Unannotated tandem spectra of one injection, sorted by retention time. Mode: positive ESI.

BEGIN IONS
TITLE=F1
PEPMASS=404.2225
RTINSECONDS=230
85.0694 4
89.0572 4
134.0855 4
186.1013 5
188.1036 5
198.0965 5
210.1143 7
221.1383 5
249.0753 4
280.0732 4
286.1234 5
325.0179 6
325.7642 5
329.1797 4
334.8985 4
338.1786 5
346.9208 4
366.1581 4
370.1689 7
374.2900 4
380.2042 5
383.4103 5
385.1101 4
394.2263 4
401.7214 4
402.2115 4
402.7143 4
404.2207 100
END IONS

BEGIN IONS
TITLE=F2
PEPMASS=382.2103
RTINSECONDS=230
85.0675 20
89.0609 47
124.0462 24
129.0939 20
133.0841 24
155.1081 7
177.1074 23
211.1217 17
217.8911 23
217.9292 11
252.0757 12
265.1594 8
283.1170 26
295.2071 16
297.1238 22
300.8862 27
313.0538 21
313.2017 18
332.2287 18
332.9468 32
338.3505 12
343.0789 16
357.6866 27
380.2158 12
382.2054 100
END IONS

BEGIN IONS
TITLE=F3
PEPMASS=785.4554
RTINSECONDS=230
209.0806 9
237.0853 14
374.1284 9
374.9753 10
390.1693 11
413.2796 11
461.2127 13
517.1795 10
535.3055 10
548.7892 11
585.9346 11
611.1823 11
626.7188 14
635.4574 11
642.6874 13
652.2217 12
670.3624 10
695.7535 16
710.8329 11
716.8695 9
736.8913 12
737.0262 14
745.1748 11
761.9796 10
763.8034 16
782.6953 23
783.1572 19
785.4491 100
END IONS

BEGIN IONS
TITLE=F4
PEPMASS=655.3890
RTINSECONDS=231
133.0902 38
181.0515 33
187.1582 29
192.1127 22
224.9045 20
239.0954 23
241.1078 28
333.1356 25
343.1023 28
343.2226 32
388.1566 22
399.1540 22
402.9658 22
410.1037 26
413.2715 21
454.3616 26
484.7892 22
485.2229 22
529.3539 41
532.0388 24
550.0526 23
553.8420 30
572.6083 42
579.7311 31
602.9937 39
652.8466 21
653.4667 24
655.3870 100
END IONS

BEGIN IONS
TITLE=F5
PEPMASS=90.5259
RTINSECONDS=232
79.0177 48
81.5191 12
87.5266 5
88.0228 100
88.1287 6
88.2351 8
90.5234 16
END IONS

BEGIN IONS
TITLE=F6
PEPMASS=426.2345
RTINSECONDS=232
143.0988 6
188.0682 8
196.0694 7
196.1057 6
215.0965 8
232.1212 11
235.1752 7
245.0708 7
250.0997 5
275.1193 6
276.3380 7
295.1935 5
304.1448 10
311.2478 8
314.9288 5
323.2241 8
325.8791 9
336.7245 8
350.8289 7
361.2880 8
371.9313 6
386.3680 12
390.9438 10
395.2102 10
405.0286 5
423.8876 2
426.2302 100
END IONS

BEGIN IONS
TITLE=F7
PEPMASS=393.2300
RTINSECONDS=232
81.0189 32
89.0584 67
133.0849 100
149.0187 30
157.0836 35
161.0695 31
164.0898 40
166.0921 52
168.1011 40
173.1148 50
174.8120 37
175.0961 38
177.0464 39
177.1138 37
188.1031 44
199.1280 45
209.1238 30
210.1188 40
232.1320 38
254.1514 45
337.1078 33
361.1972 29
369.1901 33
373.1674 32
376.4133 40
390.7130 37
390.9084 34
390.9516 50
END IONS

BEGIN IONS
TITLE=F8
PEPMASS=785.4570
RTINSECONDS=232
128.9493 12
189.0869 8
209.0893 12
244.0692 15
312.0799 14
370.8849 12
427.1040 11
460.8584 20
493.0128 5
508.9626 7
528.7319 6
529.8438 16
565.8609 12
569.0209 10
577.8890 4
626.7339 11
633.7241 9
646.8388 12
662.9833 15
682.7471 21
688.4286 6
706.6396 5
709.8683 6
717.3650 12
757.1835 10
759.0071 17
779.3439 16
785.4510 100
END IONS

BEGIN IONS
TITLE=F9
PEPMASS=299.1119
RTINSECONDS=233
105.0678 8
143.9063 15
147.9957 5
157.0909 8
188.1089 8
189.0757 10
212.9228 12
226.0839 11
226.9610 5
237.1187 9
239.0859 5
240.2282 7
247.0109 4
255.9616 2
257.0638 11
260.0411 5
271.0850 8
272.0760 8
274.9738 10
280.1561 11
281.0520 9
285.3062 4
297.0995 12
297.2366 10
299.1095 100
END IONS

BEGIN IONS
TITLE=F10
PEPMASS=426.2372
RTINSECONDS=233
133.0855 76
144.0734 79
155.1030 87
173.1250 54
175.1196 56
177.1070 87
183.1017 76
197.0563 62
199.1193 66
254.1128 65
259.0510 59
282.9059 58
292.8979 79
324.1433 65
331.1779 52
345.1631 49
352.2305 55
353.1569 70
358.8269 52
360.8680 72
370.8806 68
393.4522 100
395.1109 69
405.2042 75
409.1452 54
415.2465 56
415.7411 72
423.7162 93
END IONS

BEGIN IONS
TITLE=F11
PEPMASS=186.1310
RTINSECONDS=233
91.0406 31
99.0587 22
100.0608 29
127.0939 58
129.0960 27
141.9850 23
143.0915 22
143.9660 37
143.9922 48
145.1041 55
145.9511 24
147.1380 17
162.0096 40
162.9172 22
163.1157 100
164.1125 11
167.0582 36
168.0313 27
175.9760 22
181.1236 24
END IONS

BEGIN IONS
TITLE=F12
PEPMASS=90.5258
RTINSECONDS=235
79.0172 82
79.0349 43
80.0139 32
88.0236 100
89.0250 43
END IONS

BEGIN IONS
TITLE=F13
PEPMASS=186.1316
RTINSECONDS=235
81.0545 11
81.0688 24
98.9833 20
107.9474 29
115.9960 19
116.9942 22
117.0695 29
125.9850 13
127.0969 22
135.9803 28
138.0780 12
141.9682 27
144.9794 23
155.0702 30
163.1144 100
163.9390 22
164.1159 35
181.0778 25
181.1316 32
181.1554 25
186.1293 75
END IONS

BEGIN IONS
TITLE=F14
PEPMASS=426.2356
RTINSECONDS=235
89.0586 14
104.1056 13
133.0858 51
134.0852 16
152.0637 13
165.0512 15
166.0909 16
173.1187 13
177.1094 19
190.1243 13
199.1218 11
207.9457 11
221.1437 18
232.1405 15
267.1314 11
310.0236 12
333.2219 13
343.3839 14
384.1964 11
391.1551 12
415.2469 12
415.7567 13
416.2435 12
416.9782 13
417.7259 14
423.7039 16
424.2550 14
426.2336 100
END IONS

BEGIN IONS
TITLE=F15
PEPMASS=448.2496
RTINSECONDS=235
87.0451 25
133.0842 10
182.1499 17
189.1083 17
204.0408 15
211.1212 16
217.1308 11
227.1262 17
246.1298 11
275.0823 8
298.1662 11
320.1768 14
324.9311 17
346.7792 18
354.3646 14
359.1128 14
377.1767 14
393.2189 9
393.7910 17
409.8449 10
410.1389 14
412.2361 10
413.0764 15
425.1905 17
437.2574 20
437.7505 16
445.2243 14
448.2454 100
END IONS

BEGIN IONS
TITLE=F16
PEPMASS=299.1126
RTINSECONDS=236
111.0462 77
147.0824 71
164.9286 46
187.0571 49
187.1714 43
210.0014 35
211.0721 51
212.9138 49
225.0083 43
230.0724 63
232.9321 60
234.8971 74
239.2393 54
239.2640 43
244.1121 65
247.0762 43
257.2388 80
258.0625 58
259.0283 57
259.2140 17
270.1239 71
277.9331 49
296.8146 31
297.2397 100
END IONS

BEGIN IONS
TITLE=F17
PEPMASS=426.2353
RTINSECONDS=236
87.0396 39
111.0755 51
133.0843 34
155.1016 60
167.0682 28
171.1026 22
177.1121 49
188.1004 39
199.1275 42
266.9007 16
290.8927 28
291.0318 28
327.6687 34
355.1251 27
355.2488 28
357.8701 46
383.8145 25
386.1130 35
386.2615 42
387.2198 23
389.3439 16
406.9230 26
407.1317 34
407.1643 33
416.0447 27
423.7268 62
423.9796 59
426.2367 100
END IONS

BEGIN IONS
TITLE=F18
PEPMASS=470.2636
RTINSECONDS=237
89.0608 45
246.1052 26
251.1637 32
279.1018 32
279.7435 26
299.1083 31
300.1170 23
302.0219 9
319.1354 21
323.2237 23
332.8775 16
337.1257 31
346.0282 18
351.0147 22
357.2801 25
357.7088 36
369.8548 28
371.9539 27
394.3285 18
413.2670 19
448.1631 16
448.3821 14
449.2543 13
449.4820 24
459.7611 34
467.1813 22
467.2672 25
470.2576 100
END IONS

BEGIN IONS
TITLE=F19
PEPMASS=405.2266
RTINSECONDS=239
124.0783 44
166.0906 41
175.0934 35
177.1098 45
188.1008 33
219.1140 34
227.1290 21
228.1372 39
228.1582 27
231.1179 31
240.0465 42
243.0541 34
243.1223 31
260.9144 33
261.1104 16
275.1720 46
294.8995 13
295.1830 29
307.1977 19
335.2005 30
348.0329 30
363.2259 18
363.8668 34
381.1703 26
382.2816 42
387.2010 19
389.8550 33
405.2301 100
END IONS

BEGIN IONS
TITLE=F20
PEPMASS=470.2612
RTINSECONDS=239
89.0601 13
133.0884 17
135.0060 11
163.0747 10
177.1140 13
183.1422 10
210.1171 9
225.9286 10
231.9471 7
270.1081 12
285.0813 8
321.2282 13
359.2002 9
367.1711 9
386.0473 13
405.0083 8
435.0195 5
435.7416 10
437.4745 5
439.6612 13
447.7088 11
467.2547 11
467.7449 7
467.8353 7
468.2526 24
468.2914 11
470.2600 100
END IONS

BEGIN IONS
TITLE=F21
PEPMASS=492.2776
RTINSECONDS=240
87.0435 66
107.0157 75
177.1073 79
219.1112 66
221.1207 53
223.9333 58
233.0747 100
284.0381 77
306.9017 89
341.1698 68
359.1703 75
367.1409 64
370.0352 92
394.8466 55
400.8527 98
414.3843 92
456.1356 62
457.1854 77
458.7261 57
459.0627 98
464.1391 58
469.2563 75
473.2413 57
475.2814 49
477.7343 94
483.0438 70
489.2750 94
490.2920 62
END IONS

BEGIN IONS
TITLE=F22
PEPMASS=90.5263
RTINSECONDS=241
79.0169 95
79.0899 8
80.0159 30
88.0225 100
END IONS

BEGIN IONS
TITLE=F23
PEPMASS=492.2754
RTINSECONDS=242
89.0628 86
103.0755 60
129.0916 86
133.0844 63
166.0905 95
175.0928 84
177.1136 98
228.0501 69
239.1352 77
292.8266 68
296.9626 92
310.1748 81
313.0432 73
313.1998 69
365.0780 82
411.1635 66
424.3379 76
448.8584 63
457.7422 82
469.1611 73
474.0070 73
475.2593 63
478.2166 79
487.3981 63
489.1956 87
489.8029 74
489.9041 95
492.2712 100
END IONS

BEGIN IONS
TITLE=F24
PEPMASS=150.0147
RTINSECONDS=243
89.9414 46
107.0813 63
110.0092 39
126.0298 57
131.1378 16
132.0070 100
END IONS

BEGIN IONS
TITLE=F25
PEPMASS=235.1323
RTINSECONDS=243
107.9640 28
123.1196 38
135.0521 12
135.9805 5
146.0616 43
153.1326 32
163.1558 35
177.0937 16
200.9279 19
235.1293 100
END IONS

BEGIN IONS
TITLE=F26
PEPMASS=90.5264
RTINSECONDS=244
79.0185 58
81.5172 31
88.0233 100
88.2051 7
90.5256 45
END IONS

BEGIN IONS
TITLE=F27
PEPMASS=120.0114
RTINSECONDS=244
107.1431 31
116.0026 40
120.0108 100
END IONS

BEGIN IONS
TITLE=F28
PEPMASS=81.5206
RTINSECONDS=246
78.8971 98
79.0176 100
END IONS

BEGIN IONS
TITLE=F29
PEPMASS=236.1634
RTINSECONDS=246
167.0145 20
201.0858 19
208.9912 30
212.0066 28
215.0261 24
217.1164 40
219.1521 37
236.1605 100
END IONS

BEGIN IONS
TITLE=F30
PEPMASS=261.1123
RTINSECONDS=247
163.0187 8
179.1084 5
180.9523 10
187.0085 8
198.9548 10
200.9900 8
203.1075 3
210.9366 7
220.9371 4
248.0811 2
261.1088 100
END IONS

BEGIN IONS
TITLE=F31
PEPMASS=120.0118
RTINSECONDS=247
96.9945 37
97.9907 38
101.9518 34
120.0107 100
END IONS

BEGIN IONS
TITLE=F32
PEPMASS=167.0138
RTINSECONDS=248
84.9573 26
125.9860 35
134.9435 31
143.9963 100
162.0096 66
END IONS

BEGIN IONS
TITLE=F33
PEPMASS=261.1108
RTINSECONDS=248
119.0752 10
121.1000 8
133.0603 7
135.0499 14
155.0659 15
162.1363 5
173.8822 2
198.9538 8
200.8407 7
221.1234 12
254.9477 5
261.1094 100
END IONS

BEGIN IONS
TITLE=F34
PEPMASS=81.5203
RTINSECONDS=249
79.0202 100
END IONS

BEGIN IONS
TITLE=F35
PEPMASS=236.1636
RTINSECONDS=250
124.9894 71
135.0499 93
179.1111 100
193.9114 64
205.1621 64
212.9606 70
215.0292 71
231.0876 64
END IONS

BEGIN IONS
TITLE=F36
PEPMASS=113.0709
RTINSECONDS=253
76.0110 39
86.0606 100
91.9101 21
113.0722 68
END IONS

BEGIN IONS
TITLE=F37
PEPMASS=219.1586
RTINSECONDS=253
95.0191 32
98.9737 17
107.9642 29
127.1103 100
160.9887 29
179.0021 19
181.9814 24
195.0432 25
201.1491 34
END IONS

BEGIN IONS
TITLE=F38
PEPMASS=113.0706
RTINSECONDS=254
76.8768 43
86.0600 73
87.0634 58
95.0209 43
113.0724 100
END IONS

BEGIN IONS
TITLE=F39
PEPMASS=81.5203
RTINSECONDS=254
77.5007 41
79.0183 100
79.5184 72
END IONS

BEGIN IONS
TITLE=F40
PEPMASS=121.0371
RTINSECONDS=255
84.9574 72
97.0087 91
97.0283 39
97.9926 69
102.0160 67
104.0116 85
106.0343 100
121.0356 76
END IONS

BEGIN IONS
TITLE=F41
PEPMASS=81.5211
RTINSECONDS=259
79.0177 100
END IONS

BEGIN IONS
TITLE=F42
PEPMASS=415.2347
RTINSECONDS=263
116.1014 41
125.0941 41
171.0964 51
181.0544 37
181.1159 54
201.0806 42
230.1305 51
235.1388 41
263.1942 42
287.8555 30
287.9533 39
302.1436 46
305.1796 49
316.7671 46
318.8448 40
320.9008 50
322.0562 34
325.0649 46
348.4231 57
348.8799 67
370.1846 37
376.9655 43
393.9858 36
397.2415 33
398.2529 36
408.1891 41
413.1967 49
415.2361 100
END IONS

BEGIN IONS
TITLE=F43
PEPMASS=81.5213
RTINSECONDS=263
79.0186 100
79.5204 68
END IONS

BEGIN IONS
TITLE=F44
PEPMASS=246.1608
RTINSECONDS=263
82.0299 35
135.0502 100
171.1006 31
175.1041 32
187.1170 27
187.1584 10
194.1305 40
204.9744 33
206.0521 26
226.0216 17
227.0603 25
232.0231 34
END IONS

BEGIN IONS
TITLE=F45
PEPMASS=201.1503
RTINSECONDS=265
84.9630 54
90.9743 39
114.9576 36
130.0107 44
131.9408 50
140.9631 79
141.9377 54
158.9651 51
159.9657 35
160.9785 34
176.9701 55
176.9907 46
178.9754 54
178.9993 40
179.9879 36
201.1509 100
END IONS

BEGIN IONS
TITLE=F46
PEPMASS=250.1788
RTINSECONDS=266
90.9818 5
109.0642 33
149.0589 43
149.9011 42
176.9720 33
181.1236 37
194.9151 47
203.1046 33
232.2044 33
250.1815 100
END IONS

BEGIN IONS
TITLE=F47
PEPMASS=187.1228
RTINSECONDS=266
95.0849 28
107.9144 19
111.0840 34
128.9446 27
129.9810 13
144.0113 22
146.9595 26
153.1351 24
163.1116 20
181.0085 24
187.1208 100
END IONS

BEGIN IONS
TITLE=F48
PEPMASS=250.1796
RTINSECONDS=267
175.0669 37
199.9958 31
208.1955 17
229.0993 12
232.0832 35
250.1815 100
END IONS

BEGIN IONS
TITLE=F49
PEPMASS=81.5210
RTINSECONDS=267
79.0183 100
79.5202 90
END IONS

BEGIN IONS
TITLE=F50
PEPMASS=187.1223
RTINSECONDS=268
93.0729 32
95.0849 33
117.9795 36
118.9710 34
125.0426 34
128.9513 25
141.0527 33
163.9672 35
164.1226 34
165.0692 42
166.0853 30
179.8356 29
187.1223 100
END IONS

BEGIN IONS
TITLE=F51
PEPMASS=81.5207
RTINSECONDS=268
79.0187 100
79.4705 21
END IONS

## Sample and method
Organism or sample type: Homo sapiens
Acquired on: maXis
Clinical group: healthy
Material: hand skin swab
Method: C18 reverse phase, ESI positive, maXis
Extract: ethanol-water (1:1)
Dataset: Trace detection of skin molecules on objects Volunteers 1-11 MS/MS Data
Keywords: proteomics
